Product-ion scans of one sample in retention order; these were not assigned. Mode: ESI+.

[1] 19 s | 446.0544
- m/z=179.0284, I=100
- m/z=177.0323, I=62
- m/z=338.0289, I=59
- m/z=340.0266, I=51
- m/z=181.0273, I=24
- m/z=287.0273, I=15
- m/z=285.0276, I=14
- m/z=336.0333, I=13
- m/z=283.0355, I=11
- m/z=342.0193, I=7

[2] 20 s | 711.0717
- m/z=338.0509, I=100
- m/z=336.0537, I=48
- m/z=340.0478, I=34
- m/z=444.0576, I=34
- m/z=446.0544, I=25
- m/z=497.0608, I=17
- m/z=499.0574, I=16
- m/z=285.0471, I=15
- m/z=711.0689, I=15
- m/z=391.0544, I=13

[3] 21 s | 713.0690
- m/z=338.0512, I=100
- m/z=340.0482, I=80
- m/z=446.0544, I=49
- m/z=444.0573, I=29
- m/z=499.0574, I=29
- m/z=336.0536, I=27
- m/z=448.0509, I=19
- m/z=285.0469, I=19
- m/z=713.0670, I=18
- m/z=501.0540, I=17

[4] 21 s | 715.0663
- m/z=340.0480, I=100
- m/z=338.0511, I=77
- m/z=342.0446, I=41
- m/z=446.0547, I=30
- m/z=448.0511, I=30
- m/z=715.0635, I=22
- m/z=501.0545, I=18
- m/z=179.0403, I=17
- m/z=285.0464, I=16
- m/z=336.0542, I=14

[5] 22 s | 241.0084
- m/z=120.9653, I=100
- m/z=202.9679, I=65
- m/z=203.0619, I=59
- m/z=180.9865, I=58
- m/z=150.9736, I=26
- m/z=198.9897, I=24
- m/z=120.9252, I=21
- m/z=203.0478, I=18
- m/z=132.9665, I=15
- m/z=112.8943, I=9

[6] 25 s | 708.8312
- m/z=610.8530, I=100
- m/z=512.8745, I=94
- m/z=332.8929, I=80
- m/z=708.8272, I=80
- m/z=316.9201, I=68
- m/z=234.9165, I=58
- m/z=292.8759, I=55
- m/z=570.8326, I=50
- m/z=414.8973, I=43
- m/z=472.8575, I=37

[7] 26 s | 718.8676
- m/z=234.9171, I=100
- m/z=610.8496, I=97
- m/z=316.9206, I=93
- m/z=332.8929, I=93
- m/z=512.8748, I=82
- m/z=414.8985, I=63
- m/z=708.8332, I=55
- m/z=292.8754, I=52
- m/z=718.8648, I=46
- m/z=570.8360, I=40

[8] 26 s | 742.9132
- m/z=742.9087, I=100
- m/z=562.9304, I=88
- m/z=316.9218, I=80
- m/z=300.9456, I=79
- m/z=480.9242, I=60
- m/z=578.9042, I=53
- m/z=644.9335, I=47
- m/z=464.9537, I=44
- m/z=218.9421, I=43
- m/z=292.8764, I=41

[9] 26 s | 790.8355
- m/z=316.9198, I=100
- m/z=790.8290, I=78
- m/z=742.9084, I=59
- m/z=594.8779, I=57
- m/z=512.8734, I=55
- m/z=610.8467, I=54
- m/z=496.9024, I=52
- m/z=332.8932, I=50
- m/z=300.9447, I=49
- m/z=234.9166, I=46

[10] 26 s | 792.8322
- m/z=316.9183, I=100
- m/z=790.8290, I=80
- m/z=594.8788, I=75
- m/z=792.8267, I=73
- m/z=332.8936, I=71
- m/z=496.9013, I=70
- m/z=512.8745, I=66
- m/z=610.8535, I=61
- m/z=234.9170, I=53
- m/z=414.8974, I=49

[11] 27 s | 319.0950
- m/z=319.0950, I=100
- m/z=136.9403, I=31
- m/z=138.9376, I=30
- m/z=218.9422, I=21
- m/z=234.9162, I=12
- m/z=220.9418, I=8
- m/z=316.9240, I=7
- m/z=94.9309, I=5
- m/z=274.9107, I=4
- m/z=317.1362, I=4

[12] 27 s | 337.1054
- m/z=337.1042, I=100
- m/z=319.0960, I=32
- m/z=234.9163, I=30
- m/z=136.9395, I=18
- m/z=333.1536, I=17
- m/z=318.9264, I=16
- m/z=176.8745, I=11
- m/z=332.8965, I=8
- m/z=333.2174, I=7
- m/z=333.1754, I=7

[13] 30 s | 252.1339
- m/z=252.1355, I=100
- m/z=235.1666, I=11
- m/z=199.1083, I=10
- m/z=101.0590, I=5

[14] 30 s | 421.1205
- m/z=387.1794, I=100
- m/z=404.2069, I=15
- m/z=267.1216, I=14
- m/z=421.1221, I=12
- m/z=369.1718, I=4
- m/z=147.0656, I=3
- m/z=281.1038, I=2
- m/z=404.2593, I=2

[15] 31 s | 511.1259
- m/z=511.1248, I=100
- m/z=453.1667, I=52
- m/z=469.1591, I=27
- m/z=467.1454, I=4
- m/z=261.1106, I=2
- m/z=136.9377, I=2
- m/z=406.9532, I=1
- m/z=469.2303, I=1

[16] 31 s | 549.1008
- m/z=511.1256, I=100
- m/z=549.0964, I=38
- m/z=453.1670, I=27
- m/z=469.1613, I=11
- m/z=467.1483, I=5

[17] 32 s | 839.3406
- m/z=453.1682, I=100
- m/z=425.1369, I=56
- m/z=839.3412, I=15

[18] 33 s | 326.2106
- m/z=326.2088, I=100
- m/z=261.1105, I=42
- m/z=266.1533, I=24
- m/z=88.1118, I=7
- m/z=309.2203, I=5
- m/z=249.0792, I=3
- m/z=163.0852, I=3
- m/z=261.1393, I=3
- m/z=249.1134, I=3
- m/z=266.2114, I=1

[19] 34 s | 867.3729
- m/z=453.1667, I=100
- m/z=867.3687, I=25
- m/z=454.5562, I=21
- m/z=454.7221, I=14
- m/z=454.0595, I=13
- m/z=454.8812, I=10
- m/z=454.3809, I=8
- m/z=454.4108, I=8
- m/z=455.0571, I=7
- m/z=454.2445, I=7

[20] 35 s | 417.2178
- m/z=119.0851, I=100
- m/z=120.0886, I=70
- m/z=417.2173, I=58
- m/z=121.0906, I=19
- m/z=135.0794, I=11
- m/z=136.0826, I=3
- m/z=117.0730, I=3
- m/z=69.0339, I=3
- m/z=118.0722, I=2

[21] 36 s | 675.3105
- m/z=437.1933, I=100
- m/z=637.3914, I=89
- m/z=502.3142, I=32
- m/z=453.1682, I=12
- m/z=675.3105, I=8
- m/z=473.2607, I=5
- m/z=637.2984, I=3
- m/z=455.1837, I=2
- m/z=438.1921, I=2

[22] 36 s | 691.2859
- m/z=453.1672, I=100
- m/z=437.1925, I=45
- m/z=637.3943, I=15
- m/z=454.1682, I=5
- m/z=502.3174, I=3
- m/z=675.3116, I=3
- m/z=438.1982, I=2
- m/z=451.7567, I=2

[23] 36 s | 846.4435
- m/z=415.2113, I=100
- m/z=432.2378, I=46
- m/z=846.4430, I=26
- m/z=119.0858, I=14
- m/z=281.1391, I=12
- m/z=135.0806, I=5
- m/z=397.2007, I=3
- m/z=295.1178, I=3

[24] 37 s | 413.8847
- m/z=397.2002, I=100
- m/z=119.0852, I=16
- m/z=263.0891, I=10
- m/z=199.1122, I=7
- m/z=209.0819, I=5
- m/z=397.1787, I=5
- m/z=143.0677, I=3
- m/z=380.2415, I=2

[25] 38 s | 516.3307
- m/z=516.3302, I=100
- m/z=102.1277, I=86
- m/z=514.3154, I=37
- m/z=416.2144, I=33
- m/z=514.1816, I=14
- m/z=415.2104, I=8
- m/z=281.1392, I=4
- m/z=101.1094, I=4
- m/z=282.1401, I=3
- m/z=472.1792, I=2

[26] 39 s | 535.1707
- m/z=453.1674, I=100
- m/z=516.3304, I=19
- m/z=535.1635, I=10
- m/z=514.3148, I=4
- m/z=437.1977, I=3

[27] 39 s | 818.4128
- m/z=415.2112, I=100
- m/z=432.2369, I=48
- m/z=818.4224, I=26
- m/z=387.1898, I=22
- m/z=453.1665, I=17
- m/z=119.0849, I=14
- m/z=404.2057, I=6
- m/z=281.1370, I=5
- m/z=135.0796, I=4
- m/z=331.1296, I=3

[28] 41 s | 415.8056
- m/z=119.0857, I=100
- m/z=120.0886, I=30
- m/z=135.0798, I=9
- m/z=136.0831, I=3
- m/z=91.0545, I=2
- m/z=107.0850, I=2
- m/z=133.0640, I=2

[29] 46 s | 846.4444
- m/z=415.2116, I=100
- m/z=432.2391, I=28
- m/z=846.4445, I=13
- m/z=119.0858, I=9
- m/z=281.1388, I=6
- m/z=135.0803, I=2

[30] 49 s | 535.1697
- m/z=453.1671, I=100
- m/z=513.1797, I=39
- m/z=535.1652, I=17
- m/z=475.1478, I=17
- m/z=471.1682, I=9
- m/z=437.1924, I=8
- m/z=429.2253, I=4
- m/z=379.1071, I=3
- m/z=415.2133, I=2
- m/z=337.0963, I=2

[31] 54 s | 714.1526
- m/z=672.1413, I=100
- m/z=714.1518, I=61
- m/z=614.1808, I=43
- m/z=610.1445, I=20
- m/z=555.1681, I=8
- m/z=654.1330, I=5
- m/z=674.2338, I=4
- m/z=690.1473, I=4
- m/z=537.1124, I=4
- m/z=642.1376, I=3

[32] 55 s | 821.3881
- m/z=437.1928, I=100
- m/z=407.1834, I=64
- m/z=453.1666, I=51
- m/z=672.1423, I=42
- m/z=821.3831, I=34
- m/z=714.1544, I=24
- m/z=407.1349, I=8
- m/z=610.1425, I=8
- m/z=423.1574, I=3
- m/z=690.1425, I=3

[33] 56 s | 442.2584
- m/z=437.1928, I=100
- m/z=442.2581, I=93
- m/z=119.0849, I=34
- m/z=397.1998, I=23
- m/z=263.1259, I=8
- m/z=135.0796, I=4
- m/z=133.0640, I=3
- m/z=207.1004, I=2
- m/z=247.1312, I=2

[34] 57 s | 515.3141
- m/z=455.1694, I=100
- m/z=515.3131, I=94
- m/z=455.2527, I=22
- m/z=59.0621, I=18
- m/z=442.2548, I=5
- m/z=473.1464, I=4
- m/z=100.1122, I=4
- m/z=119.0855, I=3
- m/z=101.1098, I=3
- m/z=416.2168, I=3

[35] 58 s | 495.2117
- m/z=495.2153, I=100
- m/z=484.3057, I=20
- m/z=184.0741, I=5
- m/z=484.2679, I=4
- m/z=435.1564, I=4
- m/z=437.1970, I=2
- m/z=484.3477, I=2
- m/z=185.0782, I=2
- m/z=484.3797, I=1
- m/z=397.2045, I=1

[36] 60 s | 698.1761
- m/z=656.1694, I=100
- m/z=616.1776, I=78
- m/z=698.1809, I=47
- m/z=557.1636, I=21
- m/z=521.1419, I=10
- m/z=594.1679, I=10
- m/z=676.2338, I=5
- m/z=498.1513, I=4
- m/z=638.1605, I=4
- m/z=626.1612, I=4

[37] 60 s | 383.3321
- m/z=383.3321, I=100
- m/z=365.1368, I=55
- m/z=341.0006, I=22
- m/z=337.2155, I=16
- m/z=366.2929, I=10
- m/z=249.1123, I=7
- m/z=239.1432, I=7
- m/z=365.1618, I=6
- m/z=357.0169, I=6
- m/z=135.1203, I=5

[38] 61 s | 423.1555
- m/z=423.1567, I=100
- m/z=407.1832, I=84
- m/z=407.1390, I=31
- m/z=383.3270, I=20
- m/z=343.1334, I=16
- m/z=399.2336, I=9
- m/z=399.1847, I=8
- m/z=399.3252, I=7
- m/z=407.3424, I=6
- m/z=399.2618, I=5

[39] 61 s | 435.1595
- m/z=435.1565, I=100
- m/z=423.1560, I=62
- m/z=251.1283, I=36
- m/z=430.2674, I=29
- m/z=133.0653, I=21
- m/z=407.1824, I=18
- m/z=430.3222, I=16
- m/z=407.1376, I=12
- m/z=385.2045, I=8
- m/z=423.3293, I=7

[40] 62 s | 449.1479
- m/z=435.1596, I=100
- m/z=436.1583, I=93
- m/z=449.1544, I=25
- m/z=430.2765, I=23
- m/z=436.3433, I=20
- m/z=393.0772, I=19
- m/z=423.1505, I=18
- m/z=423.1309, I=16
- m/z=401.2996, I=16
- m/z=419.3129, I=16

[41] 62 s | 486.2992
- m/z=478.2342, I=100
- m/z=486.2979, I=84
- m/z=440.2705, I=74
- m/z=457.2626, I=72
- m/z=433.1815, I=58
- m/z=119.0883, I=28
- m/z=469.2534, I=25
- m/z=88.1145, I=24
- m/z=436.1824, I=21
- m/z=461.2241, I=14

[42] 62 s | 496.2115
- m/z=486.2810, I=100
- m/z=184.0717, I=72
- m/z=486.3018, I=63
- m/z=478.2357, I=60
- m/z=469.2513, I=57
- m/z=185.0752, I=51
- m/z=440.2763, I=44
- m/z=283.1775, I=37
- m/z=457.2668, I=28
- m/z=436.3433, I=27

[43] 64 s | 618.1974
- m/z=566.3237, I=100
- m/z=518.3253, I=60
- m/z=559.1702, I=58
- m/z=184.0733, I=16
- m/z=558.1675, I=11
- m/z=500.1576, I=10
- m/z=566.2772, I=8
- m/z=500.3158, I=6
- m/z=548.3151, I=6
- m/z=545.1609, I=5

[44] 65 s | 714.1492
- m/z=618.1819, I=100
- m/z=672.1420, I=78
- m/z=714.1505, I=47
- m/z=559.1702, I=16
- m/z=610.1437, I=11
- m/z=678.2409, I=7
- m/z=566.3232, I=5
- m/z=690.1464, I=5
- m/z=654.1328, I=4
- m/z=558.1701, I=4

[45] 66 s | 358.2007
- m/z=318.2998, I=100
- m/z=256.2598, I=28
- m/z=358.2016, I=27
- m/z=341.0919, I=20
- m/z=313.1410, I=17
- m/z=149.0220, I=16
- m/z=283.2546, I=12
- m/z=313.1767, I=10
- m/z=293.0007, I=8
- m/z=205.0841, I=7

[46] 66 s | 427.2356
- m/z=398.3274, I=100
- m/z=398.2036, I=20
- m/z=397.1991, I=11
- m/z=339.2544, I=7
- m/z=427.2341, I=7
- m/z=264.1314, I=6
- m/z=263.1244, I=5
- m/z=59.0630, I=4
- m/z=208.1034, I=3
- m/z=207.1009, I=3

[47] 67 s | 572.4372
- m/z=568.3388, I=100
- m/z=184.0731, I=78
- m/z=572.4360, I=20
- m/z=550.3293, I=7
- m/z=124.9988, I=3
- m/z=555.4145, I=3

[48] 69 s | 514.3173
- m/z=484.3900, I=100
- m/z=419.1823, I=96
- m/z=514.3142, I=50
- m/z=467.3571, I=45
- m/z=274.2724, I=41
- m/z=484.3068, I=39
- m/z=456.2874, I=21
- m/z=327.2020, I=14
- m/z=177.1111, I=13
- m/z=484.1451, I=13

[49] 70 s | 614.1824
- m/z=590.3211, I=100
- m/z=531.2495, I=56
- m/z=614.1792, I=30
- m/z=407.2540, I=7
- m/z=544.3431, I=6
- m/z=385.2726, I=4
- m/z=555.1672, I=3
- m/z=146.9813, I=3

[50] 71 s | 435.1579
- m/z=435.1606, I=100
- m/z=301.1391, I=98
- m/z=149.0211, I=19
- m/z=279.1655, I=13
- m/z=254.9912, I=9
- m/z=209.0726, I=8
- m/z=218.0920, I=4
- m/z=119.0845, I=3
- m/z=219.0612, I=2

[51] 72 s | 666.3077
- m/z=606.2943, I=100
- m/z=666.3089, I=31
- m/z=547.2198, I=25
- m/z=582.2964, I=21
- m/z=542.3234, I=6
- m/z=523.2227, I=6
- m/z=367.1934, I=4
- m/z=550.2537, I=3
- m/z=503.1790, I=3

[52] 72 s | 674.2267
- m/z=606.2909, I=100
- m/z=614.1810, I=77
- m/z=666.3041, I=54
- m/z=616.1750, I=26
- m/z=582.2961, I=19
- m/z=547.2173, I=18
- m/z=367.1943, I=10
- m/z=674.2305, I=9
- m/z=550.2578, I=8
- m/z=523.2173, I=6

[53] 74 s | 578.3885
- m/z=520.3391, I=100
- m/z=566.3202, I=89
- m/z=507.2466, I=51
- m/z=184.0718, I=36
- m/z=578.3959, I=18
- m/z=575.3562, I=8
- m/z=567.3192, I=6
- m/z=367.1878, I=4
- m/z=451.1666, I=3
- m/z=543.3073, I=3

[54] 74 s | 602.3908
- m/z=544.3389, I=100
- m/z=184.0723, I=27
- m/z=520.3369, I=17
- m/z=566.3198, I=10
- m/z=602.3909, I=9
- m/z=507.2467, I=6
- m/z=526.3275, I=4
- m/z=590.3216, I=2

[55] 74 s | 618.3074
- m/z=544.3392, I=100
- m/z=618.3066, I=28
- m/z=184.0721, I=19
- m/z=602.3951, I=8
- m/z=520.3432, I=7
- m/z=558.2853, I=6
- m/z=526.3296, I=6
- m/z=602.3242, I=5
- m/z=566.3163, I=5
- m/z=559.1645, I=4

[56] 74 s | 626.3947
- m/z=568.3389, I=100
- m/z=618.1818, I=52
- m/z=544.3375, I=31
- m/z=618.3082, I=31
- m/z=184.0722, I=15
- m/z=626.3933, I=9
- m/z=559.1661, I=7
- m/z=558.2896, I=6
- m/z=550.3289, I=4
- m/z=104.1078, I=4

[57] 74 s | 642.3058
- m/z=642.3062, I=100
- m/z=568.3382, I=53
- m/z=582.2892, I=24
- m/z=618.1827, I=13
- m/z=626.3270, I=11
- m/z=618.3104, I=8
- m/z=544.3350, I=8
- m/z=184.0728, I=6
- m/z=626.3845, I=6
- m/z=526.2543, I=6

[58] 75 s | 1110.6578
- m/z=1087.6726, I=100
- m/z=1110.6577, I=43
- m/z=544.3401, I=26
- m/z=568.3368, I=5
- m/z=520.3414, I=4
- m/z=184.0734, I=3
- m/z=566.3200, I=3
- m/z=567.3242, I=2
- m/z=526.3271, I=2

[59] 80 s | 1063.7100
- m/z=544.3390, I=100
- m/z=520.3391, I=93
- m/z=184.0728, I=19
- m/z=1060.2542, I=11
- m/z=526.3279, I=8
- m/z=623.4384, I=6
- m/z=502.3281, I=6
- m/z=647.4374, I=6

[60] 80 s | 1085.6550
- m/z=1085.6552, I=100
- m/z=1063.6718, I=39
- m/z=544.3383, I=10
- m/z=520.3381, I=10
- m/z=566.3210, I=8
- m/z=542.3196, I=8
- m/z=507.2453, I=2
- m/z=483.2465, I=1
- m/z=184.0726, I=1

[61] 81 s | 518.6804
- m/z=184.0725, I=100
- m/z=500.3101, I=24
- m/z=502.3294, I=21
- m/z=473.1941, I=12
- m/z=104.1066, I=11
- m/z=313.2669, I=7
- m/z=459.2462, I=7
- m/z=501.3118, I=6
- m/z=124.9975, I=6
- m/z=337.2127, I=5

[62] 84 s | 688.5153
- m/z=688.5184, I=100
- m/z=546.3457, I=37
- m/z=503.3040, I=19
- m/z=184.0722, I=8
- m/z=133.0844, I=5
- m/z=528.3348, I=4
- m/z=177.1107, I=3
- m/z=185.0757, I=2
- m/z=671.4884, I=2
- m/z=628.1913, I=1

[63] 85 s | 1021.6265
- m/z=520.3389, I=100
- m/z=1021.6235, I=50
- m/z=544.3379, I=17
- m/z=688.5184, I=17
- m/z=503.3051, I=3
- m/z=502.3272, I=3
- m/z=184.0723, I=2
- m/z=496.3383, I=2

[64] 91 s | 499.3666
- m/z=184.0723, I=100
- m/z=185.0755, I=48
- m/z=186.0767, I=47
- m/z=480.3353, I=10
- m/z=187.0809, I=9
- m/z=481.3373, I=8
- m/z=496.3355, I=4
- m/z=124.9989, I=4
- m/z=314.2792, I=3
- m/z=497.3329, I=3

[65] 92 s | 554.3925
- m/z=496.3398, I=100
- m/z=534.2941, I=27
- m/z=184.0725, I=23
- m/z=554.3934, I=8
- m/z=475.2216, I=6
- m/z=478.3282, I=5

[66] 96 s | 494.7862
- m/z=184.0717, I=100
- m/z=478.3242, I=38
- m/z=435.1743, I=16
- m/z=478.2139, I=13
- m/z=375.1847, I=11
- m/z=104.1081, I=8
- m/z=125.0062, I=7
- m/z=228.9992, I=4
- m/z=229.0280, I=2

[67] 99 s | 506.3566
- m/z=504.3083, I=100
- m/z=500.3513, I=62
- m/z=506.3600, I=59
- m/z=363.2885, I=51
- m/z=504.3473, I=38
- m/z=486.2946, I=18
- m/z=184.0730, I=8
- m/z=104.1087, I=5
- m/z=482.3432, I=5
- m/z=488.3067, I=4

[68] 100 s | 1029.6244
- m/z=1029.6295, I=100
- m/z=534.2958, I=31
- m/z=528.3085, I=10
- m/z=475.2207, I=4
- m/z=387.2902, I=4
- m/z=496.3381, I=2
- m/z=497.3451, I=2
- m/z=510.2981, I=2
- m/z=517.3747, I=1
- m/z=1026.3125, I=1

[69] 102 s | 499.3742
- m/z=184.0729, I=100
- m/z=186.0773, I=63
- m/z=185.0764, I=57
- m/z=481.3375, I=53
- m/z=104.1070, I=18
- m/z=480.3359, I=17
- m/z=187.0813, I=13
- m/z=496.3415, I=9
- m/z=105.1101, I=8
- m/z=497.3431, I=7

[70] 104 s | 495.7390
- m/z=184.0732, I=100
- m/z=478.3297, I=42
- m/z=104.1078, I=20
- m/z=313.2736, I=7
- m/z=124.9998, I=6
- m/z=86.0975, I=4
- m/z=258.1095, I=3
- m/z=419.2557, I=2

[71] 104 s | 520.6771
- m/z=184.0730, I=100
- m/z=496.3393, I=63
- m/z=478.3285, I=20
- m/z=461.2542, I=14
- m/z=104.1073, I=9
- m/z=502.3311, I=8
- m/z=518.3243, I=8
- m/z=313.2741, I=7
- m/z=124.9995, I=6
- m/z=460.2525, I=4

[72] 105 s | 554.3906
- m/z=496.3386, I=100
- m/z=520.3369, I=31
- m/z=184.0725, I=21
- m/z=554.3915, I=9
- m/z=478.3267, I=6
- m/z=461.2516, I=4
- m/z=522.3529, I=3
- m/z=544.3354, I=2
- m/z=521.3466, I=2

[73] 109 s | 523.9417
- m/z=184.0736, I=100
- m/z=185.0768, I=30
- m/z=506.3506, I=27
- m/z=505.3483, I=24
- m/z=429.3194, I=22
- m/z=104.1079, I=21
- m/z=186.0774, I=12
- m/z=124.9997, I=8
- m/z=105.1104, I=6
- m/z=86.0977, I=4

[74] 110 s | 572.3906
- m/z=184.0728, I=100
- m/z=560.3110, I=94
- m/z=554.3607, I=36
- m/z=501.2380, I=21
- m/z=104.1075, I=15
- m/z=124.9989, I=5
- m/z=570.5488, I=5
- m/z=485.2641, I=3

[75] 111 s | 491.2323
- m/z=480.3080, I=100
- m/z=339.2881, I=73
- m/z=435.1695, I=32
- m/z=480.3446, I=24
- m/z=462.2964, I=15
- m/z=229.0018, I=15
- m/z=308.2950, I=7
- m/z=183.0405, I=6
- m/z=491.2365, I=6
- m/z=419.2577, I=4

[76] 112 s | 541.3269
- m/z=510.3562, I=100
- m/z=184.0729, I=71
- m/z=104.1068, I=7
- m/z=504.3453, I=7
- m/z=492.3481, I=7
- m/z=124.9988, I=3
- m/z=475.2101, I=3

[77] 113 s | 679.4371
- m/z=679.4407, I=100
- m/z=658.5110, I=64
- m/z=459.2815, I=14
- m/z=619.1857, I=6
- m/z=641.4893, I=2
- m/z=617.1812, I=2
- m/z=133.0869, I=1
- m/z=177.1121, I=1

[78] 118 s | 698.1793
- m/z=656.1691, I=100
- m/z=591.3854, I=56
- m/z=698.1791, I=50
- m/z=521.1403, I=12
- m/z=594.1673, I=10
- m/z=626.1602, I=4
- m/z=638.1565, I=4
- m/z=612.1794, I=3
- m/z=570.4563, I=3
- m/z=498.1500, I=2

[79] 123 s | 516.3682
- m/z=512.3616, I=100
- m/z=516.3632, I=63
- m/z=457.2902, I=26
- m/z=494.3494, I=9
- m/z=184.0728, I=9
- m/z=185.0755, I=5
- m/z=413.2650, I=3
- m/z=186.0781, I=3
- m/z=327.2904, I=3

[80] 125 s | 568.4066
- m/z=510.3548, I=100
- m/z=531.2734, I=87
- m/z=548.3697, I=31
- m/z=184.0727, I=27
- m/z=548.3054, I=18
- m/z=263.1275, I=16
- m/z=119.0855, I=11
- m/z=397.1996, I=11
- m/z=568.4074, I=9
- m/z=492.3458, I=6

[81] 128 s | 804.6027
- m/z=804.6039, I=100
- m/z=589.3272, I=54
- m/z=591.3571, I=10
- m/z=133.0853, I=3
- m/z=177.1119, I=2

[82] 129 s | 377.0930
- m/z=377.0905, I=100
- m/z=321.0303, I=65
- m/z=147.0206, I=41
- m/z=292.9819, I=26
- m/z=195.1214, I=19
- m/z=175.0124, I=13
- m/z=165.0349, I=9
- m/z=57.0732, I=6
- m/z=256.9646, I=6
- m/z=129.0079, I=4

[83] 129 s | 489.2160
- m/z=377.0911, I=100
- m/z=489.2159, I=68
- m/z=433.1541, I=48
- m/z=321.0285, I=41
- m/z=482.4038, I=39
- m/z=283.1749, I=19
- m/z=147.0200, I=12
- m/z=465.3775, I=8
- m/z=165.0303, I=6
- m/z=175.0139, I=3

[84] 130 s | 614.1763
- m/z=377.0909, I=100
- m/z=614.1824, I=88
- m/z=489.2164, I=66
- m/z=321.0284, I=52
- m/z=433.1548, I=50
- m/z=554.2581, I=18
- m/z=489.3632, I=12
- m/z=165.0304, I=10
- m/z=555.1662, I=9
- m/z=147.0201, I=8

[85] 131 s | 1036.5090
- m/z=531.2742, I=100
- m/z=548.3011, I=45
- m/z=760.5772, I=33
- m/z=1036.5116, I=30
- m/z=397.2002, I=5
- m/z=119.0853, I=5
- m/z=547.3325, I=5
- m/z=411.1797, I=3
- m/z=307.1174, I=3

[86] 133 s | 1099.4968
- m/z=569.2299, I=100
- m/z=531.2738, I=47
- m/z=547.3564, I=31
- m/z=1099.4990, I=23
- m/z=546.3536, I=21
- m/z=1078.6208, I=20
- m/z=548.3597, I=16
- m/z=548.2999, I=9
- m/z=1078.5673, I=8
- m/z=488.2841, I=4

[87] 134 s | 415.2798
- m/z=399.3084, I=100
- m/z=415.2788, I=17
- m/z=331.2153, I=15
- m/z=313.2056, I=11
- m/z=355.2814, I=4
- m/z=373.2262, I=3

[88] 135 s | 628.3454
- m/z=569.2312, I=100
- m/z=415.2535, I=93
- m/z=531.2745, I=33
- m/z=133.0853, I=32
- m/z=177.1109, I=14
- m/z=546.3517, I=13
- m/z=89.0605, I=10
- m/z=611.4751, I=10
- m/z=548.3580, I=7
- m/z=487.2762, I=4

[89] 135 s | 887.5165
- m/z=716.5490, I=100
- m/z=399.3072, I=22
- m/z=503.3061, I=19
- m/z=628.4968, I=17
- m/z=415.2533, I=4
- m/z=177.1125, I=3
- m/z=699.5209, I=2
- m/z=716.4256, I=2
- m/z=546.3431, I=2
- m/z=133.0865, I=2

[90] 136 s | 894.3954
- m/z=894.3981, I=100
- m/z=656.1691, I=73
- m/z=716.5500, I=23
- m/z=399.3066, I=11
- m/z=638.1581, I=4
- m/z=594.1650, I=4
- m/z=521.1396, I=4
- m/z=503.3086, I=4
- m/z=628.5001, I=3
- m/z=626.1571, I=2

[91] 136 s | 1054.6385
- m/z=524.3712, I=100
- m/z=656.1691, I=37
- m/z=894.3965, I=31
- m/z=1054.6356, I=21
- m/z=184.0728, I=8
- m/z=716.5484, I=3
- m/z=594.1661, I=3
- m/z=521.1376, I=2
- m/z=506.3607, I=2

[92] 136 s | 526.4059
- m/z=184.0730, I=100
- m/z=185.0758, I=44
- m/z=186.0771, I=28
- m/z=508.3667, I=9
- m/z=151.0967, I=8
- m/z=509.1854, I=4
- m/z=124.9993, I=4
- m/z=333.2999, I=4
- m/z=350.3288, I=3

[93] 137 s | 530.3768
- m/z=530.3772, I=100
- m/z=526.3766, I=96
- m/z=184.0730, I=37
- m/z=471.3049, I=25
- m/z=185.0762, I=15
- m/z=341.3046, I=12
- m/z=186.0772, I=11
- m/z=508.3638, I=5
- m/z=347.3138, I=4
- m/z=369.2257, I=3

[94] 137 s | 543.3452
- m/z=530.3769, I=100
- m/z=526.3749, I=38
- m/z=471.3029, I=35
- m/z=341.3060, I=25
- m/z=347.3137, I=6
- m/z=240.0970, I=6
- m/z=184.0724, I=3
- m/z=508.3604, I=3
- m/z=369.2278, I=3

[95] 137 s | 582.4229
- m/z=524.3707, I=100
- m/z=562.3244, I=52
- m/z=184.0729, I=43
- m/z=546.3522, I=14
- m/z=503.2542, I=14
- m/z=487.2799, I=11
- m/z=582.4221, I=9
- m/z=341.3048, I=4
- m/z=506.3628, I=3

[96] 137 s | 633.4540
- m/z=633.4544, I=100
- m/z=524.3712, I=41
- m/z=184.0725, I=17
- m/z=616.1761, I=15
- m/z=562.3240, I=10
- m/z=573.4151, I=7
- m/z=582.4236, I=4
- m/z=503.2532, I=2
- m/z=546.3503, I=2
- m/z=591.4275, I=2

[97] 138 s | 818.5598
- m/z=672.5264, I=100
- m/z=818.5584, I=55
- m/z=459.2798, I=23
- m/z=633.4548, I=9
- m/z=672.4167, I=8
- m/z=655.4965, I=4
- m/z=177.1127, I=3
- m/z=613.3419, I=3
- m/z=616.1815, I=3
- m/z=489.3527, I=3

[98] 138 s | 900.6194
- m/z=546.3524, I=100
- m/z=818.5561, I=64
- m/z=672.5237, I=36
- m/z=840.5378, I=12
- m/z=487.2810, I=8
- m/z=459.2772, I=6
- m/z=644.3185, I=5
- m/z=633.4489, I=3
- m/z=506.2919, I=3
- m/z=562.3120, I=2

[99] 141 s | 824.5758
- m/z=341.3043, I=100
- m/z=824.5665, I=54
- m/z=546.3486, I=42
- m/z=482.3230, I=37
- m/z=465.2356, I=14
- m/z=487.2810, I=10
- m/z=482.4062, I=7
- m/z=465.3667, I=4
- m/z=428.3793, I=4
- m/z=331.1478, I=3

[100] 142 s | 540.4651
- m/z=327.2006, I=100
- m/z=133.0852, I=24
- m/z=523.4175, I=13
- m/z=177.1109, I=10
- m/z=89.0597, I=7
- m/z=283.1741, I=4
- m/z=239.1485, I=3
- m/z=221.1365, I=3

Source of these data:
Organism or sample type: Mus musculus
Preparation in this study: Plasma from 10-month-old offspring analysed by untargeted QTOF LC-MS; pooled plasma, experiment pool and lipid standard runs included.
Time: 10 months
Treatment: maternal Western diet plus BPA
Material: plasma
Project: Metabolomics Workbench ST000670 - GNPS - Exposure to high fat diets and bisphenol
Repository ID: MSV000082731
